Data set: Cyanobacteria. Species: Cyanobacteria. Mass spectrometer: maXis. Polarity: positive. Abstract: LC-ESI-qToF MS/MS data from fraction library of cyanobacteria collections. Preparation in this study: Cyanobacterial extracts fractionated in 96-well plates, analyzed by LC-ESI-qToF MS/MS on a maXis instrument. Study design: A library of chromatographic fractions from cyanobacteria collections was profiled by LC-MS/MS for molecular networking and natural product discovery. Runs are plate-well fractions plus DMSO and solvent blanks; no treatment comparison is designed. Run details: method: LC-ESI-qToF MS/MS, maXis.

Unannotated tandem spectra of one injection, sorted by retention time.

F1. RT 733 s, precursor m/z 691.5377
125.020; 1.1
137.062; 1.2
275.239; 1.0
410.332; 1.1
420.338; 1.1
464.330; 1.1
467.651; 1.4
496.267; 1.0
521.375; 1.1
592.656; 1.1
632.126; 1.1
674.015; 1.1
686.196; 1.8
687.483; 3.4
688.496; 4.2
689.513; 4.3
689.753; 1.9
691.529; 100.0

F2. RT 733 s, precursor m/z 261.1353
107.083; 41.9
111.093; 66.7
129.055; 38.7
175.152; 40.8
180.924; 41.9
187.058; 47.3
233.103; 46.2
243.173; 43.0
259.070; 40.8
259.120; 100.0
259.166; 39.8

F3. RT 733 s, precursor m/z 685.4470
127.127; 7.1
139.085; 11.9
150.136; 7.9
159.128; 8.2
177.087; 6.8
205.122; 6.6
261.134; 7.1
331.180; 9.8
375.201; 6.8
390.398; 6.8
452.370; 6.8
482.281; 6.6
502.882; 7.7
584.500; 7.9
606.197; 7.4
669.486; 8.5
682.544; 7.1
683.437; 100.0

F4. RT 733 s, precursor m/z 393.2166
105.070; 56.8
109.101; 56.8
135.114; 56.8
136.120; 59.5
145.099; 60.8
147.116; 89.2
157.099; 56.8
158.967; 87.8
163.147; 62.2
175.143; 77.0
226.955; 100.0
255.217; 58.1
289.177; 71.6
311.277; 63.5
328.960; 67.6
350.997; 60.8
351.292; 60.8
391.256; 58.1

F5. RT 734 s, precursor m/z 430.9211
136.091; 11.9
137.091; 17.3
139.076; 9.5
143.082; 10.4
149.096; 17.4
158.962; 23.3
164.082; 23.6
165.090; 100.0
166.099; 11.1
173.094; 9.0
177.089; 22.2
191.105; 17.4
219.140; 22.6
220.147; 7.6
226.951; 94.5
303.234; 7.5
429.315; 13.7
429.369; 85.3

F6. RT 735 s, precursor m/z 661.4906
133.085; 51.5
165.166; 55.5
214.156; 46.5
216.920; 57.6
226.950; 100.0
252.879; 49.5
254.286; 44.4
265.152; 47.5
362.920; 99.0
383.143; 48.5
455.357; 44.4
487.687; 73.7
488.374; 67.7
494.555; 46.5
643.522; 48.5
657.491; 51.5
658.531; 48.5
659.381; 53.5

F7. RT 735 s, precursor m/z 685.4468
109.103; 12.3
137.059; 13.1
139.075; 23.1
163.078; 12.8
189.161; 21.5
203.195; 12.0
226.954; 16.1
229.204; 13.1
237.223; 13.3
245.168; 12.3
263.230; 12.6
375.289; 12.8
388.291; 13.1
633.516; 28.0
634.525; 18.2
651.531; 32.8
652.550; 12.6
683.429; 100.0

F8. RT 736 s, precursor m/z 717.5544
139.074; 19.3
190.164; 21.3
191.107; 20.1
209.075; 22.1
237.219; 36.1
399.350; 20.5
461.283; 20.1
466.536; 26.5
467.541; 19.3
634.576; 20.5
635.559; 22.1
651.539; 33.7
652.528; 34.5
653.531; 22.1
714.421; 19.7
714.514; 21.7
714.596; 100.0
715.599; 75.1

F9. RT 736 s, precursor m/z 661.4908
154.119; 53.9
158.967; 49.4
214.975; 49.4
233.153; 50.6
249.230; 56.2
260.146; 59.6
294.937; 73.0
303.928; 49.4
323.047; 55.1
341.073; 57.3
405.302; 53.9
408.437; 53.9
488.364; 62.9
525.807; 53.9
627.382; 50.6
658.355; 100.0
659.485; 55.1
659.948; 53.9

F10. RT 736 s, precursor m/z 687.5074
121.127; 12.6
123.064; 12.1
137.057; 19.7
152.060; 12.1
184.885; 13.5
229.225; 11.2
257.217; 11.2
270.981; 12.1
353.217; 10.9
381.917; 15.0
443.352; 20.9
634.533; 10.9
651.532; 12.8
652.531; 19.5
673.497; 13.3
683.438; 26.8
684.434; 36.6
685.435; 100.0

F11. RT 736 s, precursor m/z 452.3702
141.127; 32.0
149.025; 24.2
151.031; 24.2
173.021; 28.1
177.086; 24.2
287.067; 24.9
379.168; 25.5
385.238; 23.5
385.754; 24.2
390.986; 32.0
413.262; 24.2
419.402; 26.2
426.203; 28.8
444.730; 30.1
449.266; 48.4
450.263; 100.0

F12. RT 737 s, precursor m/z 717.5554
139.088; 30.9
177.107; 35.3
205.130; 41.9
213.152; 30.2
221.194; 30.9
246.133; 30.9
373.373; 40.4
413.344; 45.6
444.401; 30.9
453.349; 58.1
466.571; 39.7
467.570; 33.1
514.164; 33.8
653.585; 36.0
714.568; 35.3
715.473; 100.0
715.643; 97.1
715.709; 31.6

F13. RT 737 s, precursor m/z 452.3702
173.039; 24.1
180.055; 26.2
301.118; 29.0
303.984; 28.3
368.696; 24.8
386.204; 33.8
424.490; 29.0
449.309; 100.0
449.353; 32.4
450.261; 33.8
450.308; 96.6
450.460; 27.6
450.503; 26.9

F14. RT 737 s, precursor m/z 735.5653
226.975; 56.5
347.289; 37.3
348.293; 30.6
362.956; 40.2
423.936; 24.9
430.943; 34.9
494.604; 27.3
671.551; 31.1
687.554; 26.8
689.566; 100.0
690.581; 45.9
691.587; 47.9
692.583; 44.5
732.594; 46.9
732.865; 39.7
733.488; 29.7
733.596; 58.4
733.870; 26.8

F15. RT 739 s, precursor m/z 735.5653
146.860; 24.2
158.979; 68.1
226.973; 86.8
347.285; 77.7
430.958; 37.5
451.345; 25.6
494.706; 23.8
498.952; 23.8
566.949; 26.0
689.574; 100.0
690.578; 70.4
691.590; 92.7
692.573; 39.8
731.571; 32.4
731.611; 27.9
733.493; 50.2
733.588; 94.1
733.634; 31.5

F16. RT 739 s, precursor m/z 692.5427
109.115; 9.2
135.098; 11.2
252.282; 9.2
259.269; 9.4
311.329; 8.6
422.970; 10.8
486.950; 8.6
491.255; 8.6
553.901; 9.8
572.549; 10.4
597.387; 9.4
647.065; 13.3
672.565; 9.4
688.558; 93.2
689.568; 100.0
689.758; 10.6
690.568; 30.8
690.854; 9.6

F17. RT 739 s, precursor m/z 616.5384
251.754; 10.8
315.086; 100.0
316.088; 17.1
317.082; 22.8
318.090; 11.9
333.098; 55.0
343.095; 15.1
514.042; 12.1
521.273; 68.5
522.275; 13.6
523.273; 25.9
524.277; 10.1
562.306; 15.4
577.335; 88.3
578.343; 33.6
579.341; 20.2
613.394; 33.0
614.398; 30.8

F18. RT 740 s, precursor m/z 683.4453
139.109; 58.3
173.109; 78.5
191.037; 55.7
228.007; 54.5
375.273; 55.7
404.394; 68.4
407.398; 50.7
429.340; 55.7
465.056; 51.9
494.477; 53.2
528.422; 58.3
600.473; 57.0
613.465; 100.0
626.617; 57.0
631.610; 54.5
649.650; 82.3
663.598; 68.4
681.587; 57.0

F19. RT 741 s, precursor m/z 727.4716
160.888; 17.7
227.000; 14.2
247.219; 15.8
275.996; 15.5
372.357; 17.4
427.326; 13.6
435.138; 14.9
490.475; 18.7
566.745; 13.3
617.671; 14.9
649.640; 26.6
662.657; 13.9
684.575; 17.7
685.573; 100.0
686.578; 39.6
719.021; 13.6
725.686; 18.0
725.709; 24.1

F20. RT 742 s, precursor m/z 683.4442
122.116; 98.1
165.130; 96.2
175.179; 94.3
211.249; 78.9
227.013; 100.0
242.975; 75.0
312.354; 86.6
352.910; 90.4
363.344; 77.0
431.007; 75.0
442.417; 77.0
481.012; 84.6
515.561; 86.6
612.906; 78.9
614.449; 77.0
662.717; 84.6
669.601; 84.6
680.866; 84.6

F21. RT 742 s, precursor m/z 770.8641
173.143; 15.5
217.030; 12.0
226.998; 100.0
228.006; 14.2
263.175; 13.6
334.021; 11.7
339.357; 12.3
362.998; 12.3
414.397; 15.5
422.398; 11.7
431.002; 51.2
437.249; 12.3
499.003; 34.6
567.012; 28.1
635.005; 19.9
705.665; 16.1
752.716; 11.7
759.849; 15.3

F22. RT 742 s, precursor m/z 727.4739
171.096; 13.0
227.002; 15.0
262.156; 12.5
266.015; 13.0
317.142; 10.8
423.368; 11.4
425.377; 11.6
451.337; 10.8
456.940; 13.8
477.452; 11.4
540.482; 17.2
585.462; 11.4
681.901; 15.5
685.575; 100.0
686.579; 40.2
724.693; 12.7
725.429; 13.8
725.737; 15.8

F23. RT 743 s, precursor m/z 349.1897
121.079; 5.2
129.986; 6.3
215.061; 7.1
241.058; 8.7
276.127; 6.0
291.159; 6.3
311.137; 5.2
346.158; 5.1
347.130; 5.1
347.180; 11.7
349.186; 100.0

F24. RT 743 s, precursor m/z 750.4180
226.954; 4.4
442.342; 3.7
445.227; 3.8
467.532; 5.9
494.574; 5.0
508.587; 3.9
693.372; 5.5
694.355; 5.2
695.344; 9.7
709.380; 100.0
710.387; 39.4
711.380; 60.5
712.380; 24.6
713.385; 7.4
746.841; 8.2
747.528; 4.6
747.845; 7.0
750.409; 7.4

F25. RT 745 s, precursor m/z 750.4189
226.954; 3.2
243.136; 1.8
299.105; 1.8
311.271; 1.8
612.332; 1.8
613.140; 1.9
690.529; 1.8
693.349; 4.9
694.354; 3.4
695.356; 2.3
709.382; 100.0
710.384; 40.9
711.380; 45.0
712.380; 19.0
713.382; 3.4
746.852; 4.3
747.842; 2.3
748.533; 2.2

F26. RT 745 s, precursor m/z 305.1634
197.972; 63.6
208.104; 71.2
235.158; 57.6
266.149; 54.5
303.110; 92.4
303.140; 100.0
303.202; 71.2

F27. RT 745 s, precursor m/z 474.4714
121.018; 7.9
127.055; 8.2
153.054; 7.7
180.077; 7.6
191.182; 7.9
227.951; 7.7
257.228; 6.3
334.254; 7.6
357.876; 6.4
385.177; 7.2
410.275; 6.6
438.779; 7.6
459.288; 6.4
471.288; 8.0
471.350; 7.2
472.107; 6.6
472.497; 8.2
474.465; 100.0

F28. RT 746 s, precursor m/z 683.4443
122.108; 9.4
158.965; 7.6
173.095; 7.6
233.166; 8.3
267.195; 7.6
328.245; 9.1
347.165; 7.9
362.929; 10.0
407.237; 7.6
466.515; 8.1
515.880; 8.6
613.326; 11.8
646.906; 11.3
663.453; 8.6
680.981; 7.6
681.400; 7.5
681.469; 10.0
683.434; 100.0

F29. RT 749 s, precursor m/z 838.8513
158.961; 22.5
217.047; 10.7
226.950; 100.0
227.964; 11.8
228.949; 16.8
293.961; 11.1
294.944; 17.0
362.931; 28.6
430.923; 20.0
466.539; 13.9
494.563; 11.4
498.894; 14.8
566.892; 40.0
587.462; 12.5
634.885; 15.5
702.857; 32.3
770.824; 14.6
835.562; 23.9

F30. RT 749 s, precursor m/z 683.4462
121.105; 55.5
158.962; 44.6
226.953; 70.3
233.115; 39.6
327.086; 56.4
362.920; 44.6
382.137; 42.6
463.275; 62.4
466.837; 45.6
476.328; 41.6
481.896; 47.5
495.282; 42.6
613.330; 60.4
635.311; 42.6
635.386; 53.5
657.136; 41.6
681.420; 100.0
681.498; 42.6

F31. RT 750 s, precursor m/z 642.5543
126.927; 11.1
158.965; 24.5
214.122; 11.4
271.159; 11.4
311.927; 12.0
352.291; 12.8
397.210; 14.9
398.234; 11.7
481.262; 14.1
507.919; 13.6
513.266; 12.2
575.357; 11.7
575.445; 12.2
577.361; 13.3
639.412; 100.0
640.416; 65.2
640.543; 12.0
640.939; 21.2

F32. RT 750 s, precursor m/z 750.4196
693.358; 2.3
694.358; 1.0
695.358; 1.3
709.394; 100.0
710.396; 41.3
711.394; 47.1
712.394; 18.1
713.399; 2.2
750.421; 2.4

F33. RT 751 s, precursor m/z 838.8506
158.968; 23.8
192.014; 10.4
200.952; 10.0
226.957; 100.0
227.962; 10.4
294.942; 11.5
362.933; 42.0
430.922; 16.7
498.896; 14.4
500.981; 10.6
566.892; 33.4
620.361; 11.9
634.893; 15.5
701.519; 10.2
702.882; 29.9
771.506; 13.4
835.465; 10.2
836.590; 11.1
